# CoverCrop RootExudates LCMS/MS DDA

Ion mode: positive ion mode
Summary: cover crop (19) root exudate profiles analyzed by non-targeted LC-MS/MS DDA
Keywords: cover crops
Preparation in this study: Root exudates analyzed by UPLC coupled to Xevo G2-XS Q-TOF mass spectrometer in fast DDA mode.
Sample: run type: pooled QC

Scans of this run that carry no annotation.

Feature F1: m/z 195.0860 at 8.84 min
77.041:1.3,
93.075:1.4,
151.050:1.1,
151.058:1.3,
152.064:3.1,
153.070:2.1,
154.084:1.0,
155.088:3.1,
165.071:100.0,
166.076:7.8,
167.084:1.7,
167.098:1.3,
178.084:1.9,
179.084:10.5,
180.096:28.3,
181.088:2.4,
181.098:6.6,
193.110:1.5

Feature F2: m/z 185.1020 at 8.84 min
71.928:2.4,
79.052:3.2,
84.962:5.4,
97.116:3.0,
102.044:2.6,
105.078:4.3,
115.054:3.0,
115.062:3.4,
127.050:10.2,
128.062:100.0,
129.060:3.1,
129.067:14.2,
129.075:7.6,
130.083:5.9,
141.072:28.7,
141.082:4.7,
142.074:30.7,
142.082:22.0,
143.086:37.9,
144.086:6.6,
153.058:3.0,
155.087:22.3,
156.094:11.3,
157.077:2.7,
157.101:5.1,
158.094:3.0,
170.100:9.3,
170.110:2.6

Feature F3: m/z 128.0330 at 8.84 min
76.030:5.2,
77.038:2.3,
78.048:26.9,
101.043:2.8,
102.046:100.0,
103.050:9.0,
126.046:10.6

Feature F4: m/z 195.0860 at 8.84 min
95.052:1.1,
108.969:1.8,
113.963:1.7,
115.056:1.4,
118.072:1.0,
129.074:1.5,
152.064:3.2,
153.071:4.4,
154.072:1.1,
155.086:1.7,
165.070:100.0,
165.081:19.1,
166.069:2.8,
166.080:8.6,
167.085:8.1,
177.075:1.5,
178.072:1.1,
178.083:3.6,
179.086:18.3,
180.093:29.4,
181.095:1.6

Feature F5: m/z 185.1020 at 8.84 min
61.930:5.0,
88.079:4.3,
99.995:5.2,
112.873:5.8,
115.052:4.6,
115.067:5.8,
127.053:22.4,
128.062:100.0,
129.064:22.4,
129.077:12.3,
130.071:5.8,
131.083:7.5,
141.068:12.5,
141.075:45.3,
142.078:4.3,
142.086:7.7,
143.080:17.1,
143.087:33.3,
155.076:4.6,
155.088:24.0,
156.078:4.8,
156.092:16.1,
157.070:4.6,
157.105:5.2,
158.061:6.6,
169.098:4.6,
170.075:6.0,
171.095:5.4

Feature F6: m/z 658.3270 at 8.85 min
136.049:22.0,
175.131:21.3,
179.117:45.3,
212.195:24.7,
246.935:28.7,
265.110:38.7,
275.197:25.3,
329.181:20.0,
336.273:23.3,
375.297:35.3,
420.829:19.3,
429.414:38.0,
431.288:31.3,
480.854:20.7,
481.757:31.3,
518.920:29.3,
524.544:22.7,
526.762:22.7,
563.718:26.0,
567.331:26.0,
622.296:20.0,
623.247:44.0,
628.293:36.7,
628.830:20.0,
636.323:100.0,
636.855:35.3,
638.351:32.7,
655.460:22.0

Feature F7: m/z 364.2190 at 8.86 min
114.021:14.5,
136.084:4.4,
152.113:11.1,
159.115:4.5,
161.054:3.7,
178.085:11.5,
178.095:14.5,
187.154:4.6,
189.134:3.8,
195.135:4.4,
196.099:100.0,
215.073:3.2,
217.040:6.0,
225.126:5.3,
231.132:3.9,
233.115:3.8,
241.091:9.0,
246.148:6.4,
259.135:4.4,
262.187:12.0,
264.163:6.7,
264.243:3.3,
283.206:4.5,
302.251:4.6,
306.221:12.0,
308.178:3.3,
324.187:4.1,
331.171:4.5

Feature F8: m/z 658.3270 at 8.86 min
89.122:31.5,
105.070:39.1,
114.052:37.0,
121.070:28.3,
133.086:100.0,
161.135:33.7,
190.127:34.8,
324.247:63.1,
333.186:79.4,
335.155:35.9,
335.254:28.3,
373.232:32.6,
383.249:33.7,
404.106:33.7,
429.106:32.6,
531.247:70.7,
545.060:68.5,
568.363:30.4,
613.094:30.4,
614.303:47.8,
615.322:34.8,
618.356:42.4,
627.997:82.6,
636.824:35.9,
640.287:42.4,
640.456:29.4,
641.420:38.0,
649.806:38.0

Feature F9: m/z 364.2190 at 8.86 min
89.061:16.7,
89.065:8.9,
98.990:3.9,
107.041:6.5,
114.018:13.8,
121.100:4.9,
125.097:6.1,
150.093:4.6,
152.121:4.8,
162.095:3.7,
167.147:6.8,
174.025:4.6,
178.081:7.7,
178.090:6.5,
181.081:4.9,
181.111:6.1,
196.098:100.0,
196.120:3.8,
197.101:7.9,
213.177:7.5,
234.179:3.9,
247.187:3.8,
250.152:4.9,
262.186:4.3,
262.195:11.5,
277.262:4.4,
283.090:4.0,
346.229:10.0

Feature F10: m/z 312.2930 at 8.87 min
88.078:100.0,
95.087:19.9,
102.092:21.7,
111.081:19.0,
111.118:19.5,
116.057:12.8,
132.092:19.9,
135.045:15.9,
141.129:14.2,
157.103:16.4,
189.102:13.3,
197.136:18.1,
224.147:19.5,
230.048:16.4,
261.165:12.8,
272.193:29.2,
272.212:28.7,
277.193:18.6

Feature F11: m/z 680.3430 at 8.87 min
105.071:37.2,
133.086:74.5,
183.124:28.7,
221.141:26.6,
243.155:40.4,
255.170:68.1,
259.125:26.6,
295.154:39.4,
305.147:26.6,
337.223:30.8,
379.245:42.5,
382.237:43.6,
385.283:45.7,
395.217:35.1,
399.135:28.7,
442.993:33.0,
475.206:28.7,
481.216:29.8,
550.375:30.8,
581.337:30.8,
594.526:36.2,
594.985:39.4,
596.348:28.7,
602.340:31.9,
641.353:33.0,
658.338:100.0,
658.368:29.8,
663.460:51.1

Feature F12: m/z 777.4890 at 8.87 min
113.059:0.7,
247.112:0.7,
361.185:0.9,
385.116:0.9,
394.210:1.0,
424.213:1.1,
425.250:0.9,
435.204:1.1,
435.224:0.8,
446.728:1.0,
469.165:0.9,
486.316:0.7,
486.971:0.7,
494.241:0.8,
550.941:0.8,
587.783:0.9,
588.722:0.6,
630.275:0.6,
670.330:0.7,
689.321:0.7,
701.344:0.8,
730.873:0.7,
737.266:0.8,
737.322:0.8,
740.130:1.5,
760.471:0.9,
770.117:0.9,
777.496:100.0

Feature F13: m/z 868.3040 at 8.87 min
207.053:4.0,
207.068:29.5,
215.090:98.4,
216.092:4.8,
216.104:5.4,
265.107:100.0,
266.109:10.2,
413.125:14.2,
421.123:4.1,
421.148:65.3,
421.173:7.5,
422.153:4.6,
471.152:8.5,
471.174:16.9,
472.163:9.0,
619.169:6.4,
627.204:35.9,
627.230:12.1,
628.209:5.7,
672.365:5.1,
677.234:4.4,
786.152:5.2,
825.760:6.0,
833.200:4.9,
833.262:7.3,
838.306:6.8,
850.467:3.6,
868.311:12.1

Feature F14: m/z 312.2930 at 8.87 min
70.069:100.0,
81.073:61.3,
88.077:98.6,
92.057:52.0,
95.083:54.7,
102.089:89.3,
116.037:34.7,
131.083:66.7,
131.090:100.0,
132.086:44.0,
143.088:38.7,
145.108:37.3,
155.080:48.0,
161.085:33.3,
171.128:36.0,
173.056:44.0,
177.140:56.0,
212.059:44.0,
213.133:34.7,
229.104:44.0,
232.133:37.3,
235.167:64.0,
238.079:33.3,
256.171:58.7,
263.183:33.3,
268.300:68.0,
289.203:46.7,
295.226:73.3

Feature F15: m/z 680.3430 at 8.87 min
89.068:2.8,
133.090:3.6,
147.080:2.7,
149.103:3.6,
159.095:2.7,
169.115:2.9,
207.063:3.5,
221.131:5.9,
228.241:5.0,
270.148:2.8,
363.079:4.4,
367.158:8.3,
367.167:3.5,
380.230:3.8,
385.365:2.7,
396.159:3.1,
404.859:3.8,
405.276:2.7,
437.910:3.5,
485.082:2.8,
486.208:3.4,
497.206:5.7,
497.952:4.0,
509.262:3.5,
620.268:2.7,
636.311:2.7,
658.341:5.0,
680.351:100.0

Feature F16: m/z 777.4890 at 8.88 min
207.076:2.4,
208.078:4.0,
225.007:2.0,
255.070:1.1,
348.220:1.8,
349.239:1.0,
355.103:2.1,
366.440:1.3,
434.286:1.6,
439.217:1.2,
457.220:1.2,
463.099:1.1,
463.242:1.4,
467.889:1.5,
495.265:2.0,
640.195:1.1,
649.685:2.4,
657.268:1.7,
667.379:1.7,
695.218:1.1,
706.467:1.9,
729.335:1.2,
736.294:1.1,
737.978:2.3,
759.262:1.1,
765.755:1.1,
767.578:1.2,
777.498:100.0

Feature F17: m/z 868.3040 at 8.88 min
149.022:4.3,
207.063:11.0,
207.072:9.5,
208.074:8.9,
215.091:94.2,
216.096:8.4,
265.108:100.0,
266.111:9.3,
413.125:11.6,
414.117:4.2,
421.150:73.4,
422.147:15.9,
471.160:12.5,
471.175:9.3,
472.166:3.6,
472.187:2.6,
619.180:4.0,
627.209:19.8,
627.240:7.1,
628.219:10.8,
677.207:3.6,
717.242:3.8,
718.260:3.0,
728.342:2.9,
822.346:2.6,
833.253:3.0,
834.285:3.1,
844.606:3.6

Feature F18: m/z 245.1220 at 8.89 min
87.021:1.8,
95.089:3.1,
105.068:6.5,
122.108:2.0,
127.056:2.0,
128.062:26.0,
128.071:6.2,
129.069:5.5,
129.075:4.7,
130.072:2.3,
134.109:2.3,
136.070:1.8,
141.068:2.4,
141.073:7.2,
142.074:3.7,
142.088:2.1,
143.086:100.0,
144.085:6.4,
155.086:9.2,
157.098:7.5,
157.104:3.7,
181.099:2.2,
183.113:2.4,
186.129:1.8,
186.142:3.4,
230.102:1.7,
231.110:12.9,
245.123:15.2

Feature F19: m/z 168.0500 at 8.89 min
77.036:2.7,
77.043:3.9,
109.059:4.0,
126.046:12.2,
126.053:3.2,
126.979:1.1,
127.054:100.0,
128.051:5.2,
128.061:6.0,
136.115:1.1,
139.048:1.8,
141.070:2.0,
153.055:2.0,
153.066:3.1,
153.073:2.8,
160.083:1.1,
166.072:2.3

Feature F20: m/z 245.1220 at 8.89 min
57.074:3.9,
69.073:3.7,
70.076:2.1,
103.060:2.4,
105.072:5.7,
115.054:2.8,
127.058:2.7,
128.061:20.1,
128.070:10.5,
129.071:27.2,
131.082:2.9,
141.074:4.7,
142.075:4.6,
143.086:100.0,
144.095:5.7,
155.080:5.5,
155.090:2.5,
157.101:7.1,
158.111:2.1,
176.114:2.2,
202.983:3.5,
215.085:4.7,
227.094:2.7,
230.101:5.4,
231.100:15.0,
231.111:9.8,
231.120:4.3,
245.124:12.0

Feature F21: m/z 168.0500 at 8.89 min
77.039:1.2,
85.968:1.3,
101.043:1.2,
115.053:2.2,
115.061:2.3,
126.051:3.2,
127.054:100.0,
127.091:1.2,
128.056:12.4,
128.068:1.6,
137.039:1.9,
138.080:1.1,
139.052:1.9,
153.067:3.5,
166.070:3.7,
168.054:1.2

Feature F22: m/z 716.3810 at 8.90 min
121.073:36.2,
131.076:36.2,
177.110:40.2,
254.014:39.2,
265.101:61.8,
327.156:33.2,
471.164:39.2,
471.179:100.0,
518.596:94.5,
534.384:52.3,
612.209:46.3,
634.963:33.2,
659.160:56.3,
659.293:33.2,
691.386:35.2

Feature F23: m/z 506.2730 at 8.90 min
195.109:4.3,
231.139:4.6,
231.149:5.1,
259.133:6.4,
263.161:14.2,
263.172:5.2,
291.164:68.1,
292.162:15.8,
305.173:10.2,
306.170:4.4,
319.152:58.2,
319.169:18.5,
320.163:11.1,
323.186:26.0,
333.165:8.3,
333.179:16.7,
337.198:8.2,
351.181:100.0,
352.180:7.2,
352.207:4.2,
363.182:4.9,
365.195:7.5,
365.211:9.1,
366.206:4.6,
383.110:5.9,
383.216:7.3,
429.261:6.3,
506.267:7.6

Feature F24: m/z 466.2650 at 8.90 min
110.106:2.8,
121.104:7.8,
135.119:6.1,
149.138:3.3,
161.054:2.7,
213.114:3.4,
215.099:3.2,
217.123:3.7,
240.099:2.9,
252.247:4.1,
284.085:2.4,
294.296:3.9,
303.148:4.5,
304.151:3.8,
325.275:100.0,
326.276:16.4,
326.303:2.6,
345.153:9.1,
357.196:4.1,
379.246:4.0,
380.164:2.8,
381.194:3.9,
391.212:4.4,
406.216:3.4,
409.231:4.6,
431.287:3.5,
443.134:3.4,
447.311:3.0

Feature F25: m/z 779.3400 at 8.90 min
133.076:0.7,
151.085:0.8,
178.135:1.1,
191.085:0.9,
309.007:0.7,
310.219:0.7,
367.155:1.5,
435.286:0.7,
459.734:0.7,
469.196:0.9,
508.265:0.9,
527.939:1.0,
549.732:0.7,
611.807:0.7,
614.313:2.1,
622.298:1.1,
651.287:0.7,
655.363:1.8,
675.126:0.7,
711.343:0.9,
718.387:0.7,
733.400:0.7,
735.361:11.2,
736.359:2.4,
738.435:0.8,
742.390:0.9,
756.956:1.3,
779.350:100.0

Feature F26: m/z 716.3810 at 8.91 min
120.989:41.2,
163.120:30.1,
175.101:30.1,
199.077:33.2,
208.111:37.2,
265.104:100.0,
265.122:87.6,
299.055:26.1,
350.089:74.4,
367.146:47.4,
367.173:41.2,
383.133:45.2,
437.236:33.2,
467.181:27.1,
471.162:47.2,
498.093:42.2,
500.927:30.1,
561.269:35.2,
575.186:37.2,
590.332:61.3,
599.334:51.2,
625.018:84.4,
628.675:27.1,
644.103:42.2,
651.290:57.3,
652.653:41.2,
670.765:47.2,
687.367:82.4

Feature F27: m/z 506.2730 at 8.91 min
203.144:3.7,
231.139:10.4,
259.135:10.8,
263.163:7.5,
263.183:3.6,
264.179:6.2,
291.161:90.3,
292.167:13.8,
295.198:11.6,
305.183:8.8,
319.155:55.6,
320.162:9.2,
323.188:15.6,
324.202:3.5,
333.170:16.8,
351.181:100.0,
352.182:19.8,
355.215:3.9,
365.201:16.4,
369.219:3.5,
377.167:3.2,
383.111:3.9,
383.204:5.4,
405.129:3.8,
409.258:3.4,
424.133:4.5,
429.247:3.7,
443.224:3.2

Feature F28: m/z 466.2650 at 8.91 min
69.067:2.9,
105.076:3.9,
109.102:3.5,
163.146:3.9,
193.038:2.3,
217.055:2.5,
231.166:3.2,
235.150:2.7,
242.048:2.5,
252.203:2.6,
259.115:2.8,
305.124:2.5,
318.241:2.8,
325.276:100.0,
326.283:18.0,
343.114:4.2,
347.161:3.3,
352.260:2.5,
368.228:3.6,
380.193:2.8,
384.295:6.0,
385.855:2.3,
386.280:3.3,
391.198:4.7,
391.218:3.9,
397.754:2.3,
426.251:3.6,
448.239:2.6

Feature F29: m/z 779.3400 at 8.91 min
171.176:0.7,
220.071:0.9,
367.141:1.7,
367.212:0.8,
505.117:0.6,
520.699:1.4,
538.259:0.7,
552.286:0.6,
556.255:0.8,
568.263:1.0,
569.069:0.7,
577.383:1.3,
577.399:1.3,
628.791:1.6,
628.993:1.0,
636.283:0.8,
668.235:1.0,
673.491:1.5,
694.978:0.6,
722.290:0.7,
730.439:0.7,
735.368:5.5,
739.365:0.9,
740.169:0.8,
750.397:0.9,
754.703:0.8,
762.412:0.6,
779.350:100.0

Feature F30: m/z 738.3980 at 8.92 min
121.073:1.6,
156.098:1.1,
177.127:1.1,
203.110:1.4,
204.055:1.1,
210.002:1.4,
224.060:1.4,
245.108:1.1,
257.042:1.3,
316.220:1.4,
367.152:1.8,
394.204:1.2,
403.688:1.1,
449.297:3.2,
495.724:1.3,
497.238:1.1,
522.231:1.4,
556.306:1.7,
563.183:1.2,
567.324:1.4,
584.333:1.4,
604.317:1.4,
615.094:3.0,
634.914:1.2,
667.738:1.5,
707.845:1.3,
708.421:1.4,
738.403:100.0

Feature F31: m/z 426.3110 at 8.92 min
71.084:13.5,
85.103:13.7,
89.055:12.0,
89.061:56.6,
100.113:29.8,
127.148:13.7,
131.058:16.2,
133.081:25.0,
133.091:30.5,
133.099:26.0,
147.116:9.8,
171.192:13.5,
173.132:9.6,
174.107:14.7,
244.967:19.9,
246.181:11.8,
248.205:24.3,
251.202:14.7,
270.245:14.0,
283.174:10.8,
344.165:12.3,
345.149:64.9,
345.162:100.0,
348.290:22.3,
366.298:21.7,
366.315:19.5,
386.205:15.0,
386.233:13.5

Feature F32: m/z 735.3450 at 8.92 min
117.091:6.5,
133.090:18.0,
144.077:8.3,
145.048:6.7,
166.084:6.5,
177.119:7.8,
178.124:4.5,
207.000:5.8,
221.141:4.8,
225.006:20.9,
225.017:10.2,
251.018:6.7,
335.134:5.7,
354.151:4.8,
389.226:5.1,
411.117:10.0,
551.305:5.4,
573.340:4.8,
575.287:9.2,
593.838:7.6,
639.300:5.4,
691.332:16.5,
691.351:18.2,
692.319:5.7,
692.356:14.8,
695.301:16.8,
729.361:6.1,
735.337:100.0

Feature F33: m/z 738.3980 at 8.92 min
91.065:3.3,
102.072:4.0,
145.100:3.6,
326.181:4.4,
367.156:5.3,
394.191:2.7,
395.221:3.3,
438.235:2.9,
444.073:6.2,
444.314:2.7,
453.087:2.9,
460.869:5.3,
461.299:3.6,
481.297:4.0,
574.609:2.9,
582.202:2.9,
584.278:2.8,
606.183:3.5,
650.357:3.3,
658.431:2.8,
666.374:4.8,
669.273:4.6,
677.202:2.8,
694.288:3.7,
697.337:7.4,
724.287:3.1,
730.554:3.1,
738.396:100.0

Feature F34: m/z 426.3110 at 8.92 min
83.088:5.9,
89.059:38.2,
100.113:9.0,
108.076:7.8,
115.039:5.5,
121.101:5.7,
133.084:16.2,
133.092:7.1,
165.130:6.3,
173.107:10.0,
174.052:5.9,
201.996:5.9,
231.176:5.7,
234.205:7.8,
241.095:6.8,
248.198:28.1,
249.205:15.8,
307.221:7.6,
321.144:7.0,
321.183:8.0,
344.192:6.3,
345.157:100.0,
345.173:18.6,
350.296:9.0,
366.310:11.3,
368.159:11.9,
408.369:8.0,
409.172:6.1

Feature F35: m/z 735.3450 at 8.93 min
117.094:29.2,
121.066:43.4,
143.037:35.0,
144.075:37.5,
166.086:44.2,
186.128:31.7,
188.104:71.0,
195.072:29.2,
206.053:26.7,
225.007:69.0,
232.124:25.8,
265.170:54.2,
273.241:36.7,
294.176:48.3,
306.027:40.8,
357.078:41.7,
419.116:30.8,
421.859:52.5,
453.234:32.5,
564.284:26.7,
594.476:28.3,
689.416:54.2,
691.316:100.0,
691.345:99.1,
692.327:81.7,
702.363:45.0,
712.841:29.2,
717.272:31.0

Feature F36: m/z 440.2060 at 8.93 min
90.070:11.6,
100.111:14.1,
109.105:13.4,
146.033:14.4,
167.104:100.0,
189.017:26.7,
197.147:10.5,
231.122:17.6,
242.201:17.2,
246.158:11.2,
263.231:10.5,
271.284:19.7,
281.158:11.6,
283.149:20.0,
285.120:10.2,
298.686:20.0,
315.115:75.0,
315.130:37.4,
335.243:13.7,
336.202:24.6,
356.182:14.1,
357.152:18.6,
358.171:24.9,
359.141:19.7,
379.107:16.2,
384.194:10.5,
389.135:11.9,
412.247:11.6

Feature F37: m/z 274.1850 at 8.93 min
84.044:40.7,
85.099:29.6,
95.087:30.9,
96.057:29.6,
109.103:29.6,
123.081:42.0,
131.073:33.3,
131.082:54.0,
133.099:29.1,
133.106:65.3,
133.924:34.6,
135.080:51.6,
145.091:37.0,
147.118:100.0,
149.120:29.6,
159.119:40.7,
162.090:38.3,
163.143:55.5,
164.064:65.4,
174.135:32.1,
174.143:37.0,
197.141:56.8,
203.111:43.2,
205.103:40.7,
215.187:38.3,
241.131:37.0,
259.126:34.6,
261.074:61.7

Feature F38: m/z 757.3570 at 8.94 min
131.080:5.5,
166.090:5.4,
183.108:7.0,
194.130:5.0,
274.097:3.5,
294.048:4.1,
352.211:5.7,
364.704:4.4,
367.176:4.0,
423.202:4.7,
536.275:3.7,
577.384:19.0,
577.409:18.2,
578.390:13.1,
606.261:3.8,
610.290:3.6,
616.635:9.0,
631.356:4.4,
659.397:51.4,
660.389:8.2,
660.419:5.1,
662.355:3.6,
677.410:5.3,
691.302:4.1,
711.431:4.0,
713.420:4.0,
716.304:3.6,
757.366:100.0

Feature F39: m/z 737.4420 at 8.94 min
99.988:46.9,
140.069:62.5,
226.064:51.6,
229.043:84.4,
253.148:86.0,
323.158:43.8,
367.154:45.3,
384.700:43.8,
389.247:43.8,
390.138:48.4,
401.154:46.9,
416.264:43.8,
437.177:48.4,
475.137:40.6,
556.189:40.6,
564.299:60.9,
571.248:54.7,
595.344:42.2,
597.309:59.4,
603.313:100.0,
605.372:48.4,
629.956:48.4,
662.753:43.8,
690.290:46.9,
708.053:70.3,
709.392:81.2,
720.365:43.8,
728.249:79.7

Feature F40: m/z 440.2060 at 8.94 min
128.064:5.7,
149.102:7.3,
162.122:6.4,
167.089:5.9,
167.100:20.1,
167.111:19.7,
189.017:14.5,
189.030:10.6,
189.942:6.8,
220.107:7.0,
272.159:7.2,
281.124:7.3,
292.035:5.5,
300.161:7.3,
307.200:6.1,
315.113:40.3,
315.125:100.0,
317.150:7.3,
327.173:5.5,
340.364:6.6,
341.264:6.6,
357.144:7.7,
358.140:13.6,
358.156:24.7,
359.134:5.7,
381.227:8.1,
399.168:8.0,
411.036:7.0

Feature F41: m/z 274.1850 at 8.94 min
97.074:22.0,
102.957:45.0,
106.086:27.0,
108.081:22.0,
123.085:21.0,
124.992:42.0,
128.060:25.0,
133.082:45.0,
142.956:100.0,
143.081:22.0,
144.096:26.0,
147.114:21.0,
148.091:39.0,
148.121:24.0,
163.091:22.0,
165.092:21.0,
174.127:39.0,
188.062:35.0,
192.101:45.0,
192.142:48.0,
193.074:30.0,
199.110:22.0,
203.151:35.0,
203.169:29.0,
216.032:55.0,
256.170:22.0,
257.166:38.0,
260.126:24.0

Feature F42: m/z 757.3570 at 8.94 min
105.072:5.6,
177.115:5.6,
210.120:5.5,
327.164:7.1,
336.929:4.5,
383.821:4.6,
456.305:5.1,
470.152:8.8,
501.191:6.0,
518.158:5.5,
538.731:5.6,
577.394:93.4,
578.386:9.8,
578.407:10.5,
580.249:8.4,
600.219:9.9,
617.877:4.6,
618.245:5.5,
622.406:9.6,
649.316:4.6,
659.397:59.5,
659.435:6.7,
660.396:12.7,
662.460:4.8,
677.189:4.6,
681.359:8.3,
741.404:5.6,
757.353:100.0

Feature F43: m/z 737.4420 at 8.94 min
118.088:11.1,
133.091:5.8,
192.113:6.0,
222.051:6.5,
225.006:8.9,
281.032:5.8,
359.138:5.3,
412.226:7.7,
439.113:12.8,
451.157:6.5,
499.289:7.2,
502.736:6.0,
519.354:6.7,
521.628:16.9,
522.186:6.5,
524.288:12.3,
586.951:6.0,
599.347:5.8,
606.771:6.5,
639.249:6.3,
655.969:8.7,
656.153:7.2,
660.387:6.5,
696.291:6.0,
701.413:7.0,
710.381:5.8,
721.480:9.1,
737.444:100.0

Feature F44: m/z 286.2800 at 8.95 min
58.064:53.5,
69.075:12.7,
71.088:18.1,
73.069:12.2,
86.011:14.5,
105.072:21.7,
107.052:12.2,
117.070:13.6,
119.094:12.7,
142.165:12.7,
161.128:13.1,
163.077:18.6,
173.094:23.6,
175.058:12.2,
183.068:13.6,
191.116:12.2,
200.138:14.5,
214.152:32.2,
226.251:14.5,
229.187:13.1,
243.197:20.4,
263.254:15.9,
268.205:17.2,
268.297:100.0,
268.306:47.8,
269.136:18.7,
269.295:17.7,
269.308:13.1

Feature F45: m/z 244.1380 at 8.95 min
85.109:8.6,
95.084:3.3,
118.072:5.6,
122.023:3.9,
142.080:4.7,
143.088:8.4,
155.080:5.6,
156.093:3.8,
160.046:3.4,
186.023:3.3,
187.097:41.6,
187.112:5.5,
188.094:4.7,
188.109:5.9,
203.130:4.3,
212.138:5.3,
214.095:4.4,
214.123:100.0,
215.066:3.3,
215.123:3.4,
215.132:10.0,
216.135:4.4,
228.132:4.9,
229.113:7.1,
229.145:39.2,
229.164:17.4,
230.095:3.3,
230.154:14.5

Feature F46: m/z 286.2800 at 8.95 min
58.066:100.0,
62.058:17.1,
69.075:9.5,
93.980:20.2,
103.022:8.5,
105.078:26.6,
124.056:38.6,
126.955:12.0,
130.064:13.6,
145.101:14.2,
153.050:9.2,
158.098:8.9,
171.084:11.4,
175.026:13.0,
175.132:28.5,
183.088:13.9,
200.140:15.5,
201.148:13.6,
201.163:8.9,
210.139:11.4,
212.074:12.7,
226.150:11.1,
241.034:9.2,
268.301:66.6,
268.311:35.5,
269.128:13.9,
269.189:17.7,
269.313:19.0

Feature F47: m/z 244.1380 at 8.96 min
59.001:10.3,
77.000:4.8,
108.014:5.3,
116.053:8.6,
127.049:9.5,
128.070:11.8,
129.072:15.5,
131.096:9.0,
145.083:5.7,
159.101:5.3,
165.978:21.6,
173.089:5.5,
174.089:5.7,
186.094:9.5,
187.097:45.2,
187.112:20.2,
188.096:6.8,
188.104:6.4,
197.119:5.7,
202.077:5.0,
203.077:5.7,
212.057:7.1,
212.142:15.9,
214.124:100.0,
216.182:9.5,
226.067:8.0,
229.147:62.2,
230.152:12.0

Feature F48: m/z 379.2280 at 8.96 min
97.105:11.4,
111.123:10.2,
121.099:8.6,
133.109:13.4,
151.114:7.7,
153.110:7.4,
155.049:7.4,
163.082:13.1,
173.116:7.4,
178.078:8.9,
210.099:12.1,
210.108:10.2,
213.136:7.9,
247.252:9.4,
248.255:12.4,
263.168:7.9,
275.176:15.6,
279.202:7.7,
293.189:19.3,
333.240:11.1,
333.262:17.8,
334.164:15.8,
338.179:23.0,
339.069:8.4,
339.189:36.6,
339.201:100.0,
362.351:7.4,
373.961:8.2

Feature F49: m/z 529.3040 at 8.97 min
91.055:9.0,
146.104:20.7,
276.131:12.0,
279.134:9.7,
287.216:18.3,
289.129:9.3,
301.169:13.0,
301.208:9.7,
312.040:9.3,
319.218:21.3,
325.192:11.3,
329.769:10.3,
331.222:17.7,
332.131:11.7,
339.087:10.3,
345.116:12.0,
346.196:10.7,
399.190:25.7,
400.206:9.3,
416.297:13.7,
417.197:100.0,
417.214:52.2,
455.256:10.7,
469.209:12.7,
484.260:16.0,
493.202:9.0,
499.181:12.7,
511.243:17.0

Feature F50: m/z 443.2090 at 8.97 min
142.083:21.8,
157.108:14.0,
160.130:11.7,
167.102:61.7,
168.111:13.2,
179.143:11.3,
189.014:29.5,
189.021:10.5,
201.094:12.1,
228.106:12.8,
234.112:18.3,
266.169:15.2,
272.216:10.9,
291.162:34.7,
299.130:10.9,
301.175:12.8,
302.128:11.3,
302.187:12.1,
311.147:13.2,
315.125:34.3,
317.136:35.0,
331.183:16.4,
361.139:26.5,
361.162:24.1,
402.963:12.5,
404.399:15.6,
425.343:16.4,
443.211:100.0

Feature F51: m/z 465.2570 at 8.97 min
127.077:13.9,
133.085:15.9,
149.097:13.5,
177.116:9.6,
178.075:10.4,
183.097:9.6,
194.155:12.0,
207.143:13.1,
271.080:10.0,
275.165:19.5,
281.060:13.9,
283.124:10.8,
297.188:10.4,
330.246:20.7,
333.176:13.5,
339.187:34.7,
340.180:16.7,
341.090:12.0,
349.271:13.1,
367.019:13.9,
367.050:12.0,
403.321:12.0,
404.308:21.1,
420.336:10.0,
421.347:28.7,
424.226:13.5,
424.256:18.7,
465.261:100.0
